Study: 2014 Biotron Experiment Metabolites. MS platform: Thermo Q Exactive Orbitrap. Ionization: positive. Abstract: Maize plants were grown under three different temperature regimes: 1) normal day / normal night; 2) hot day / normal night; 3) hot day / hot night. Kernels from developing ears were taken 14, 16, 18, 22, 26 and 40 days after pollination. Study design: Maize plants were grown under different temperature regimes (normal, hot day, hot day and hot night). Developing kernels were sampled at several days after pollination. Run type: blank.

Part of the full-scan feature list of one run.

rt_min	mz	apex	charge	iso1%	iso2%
1.01	220.9348	8.1e5	-	-	-
1.01	193.9737	5.6e5	-	-	-
1.02	175.1442	1.5e6	1	8	-
1.02	168.9197	6.3e5	-	-	-
1.02	186.9302	5.1e5	-	-	-
1.02	236.9072	4.1e5	-	-	-
1.02	209.9464	3.3e5	-	-	-
1.02	366.8647	2.3e5	-	-	-
1.05	159.0767	5.8e5	-	-	-
1.05	149.9405	2.4e5	-	-	-
1.08	305.8990	5.2e5	-	-	-
1.08	282.8832	3.6e5	-	-	-
1.08	328.9148	2.2e5	-	-	-
1.08	287.8891	9.4e5	-	-	-
1.08	262.1399	3.9e5	-	-	-
1.10	104.1076	8.1e5	-	-	-
1.10	183.0865	5.7e5	-	-	-
1.10	205.0683	3.5e5	-	-	-
1.10	176.1396	2.2e5	-	-	-
1.11	283.0107	2.8e5	-	-	-
1.11	216.1706	2.4e5	-	-	-
1.12	210.0972	8.5e5	1	8	-
1.12	188.1760	4.6e5	1	10	-
1.13	118.0868	5.7e6	1	5	-
1.13	182.9590	1.1e6	-	-	-
1.13	158.0927	4.0e5	-	-	-
1.13	218.9577	3.7e5	-	-	-
1.13	188.9246	2.6e5	-	-	-
1.13	178.9751	2.5e5	-	-	-
1.13	300.8717	2.3e5	-	-	-
1.13	218.1862	1.0e6	1	11	-
1.13	154.9640	1.0e6	-	-	-
1.13	140.0685	7.4e5	-	-	-
1.13	200.9474	5.1e5	-	-	-
1.13	137.9539	3.9e5	-	-	-
1.13	172.9525	3.8e5	-	-	-
1.13	193.9301	3.2e5	-	-	-
1.13	142.9593	2.8e5	-	-	-
1.13	198.9090	2.7e5	-	-	-
1.13	119.9434	2.4e5	-	-	-
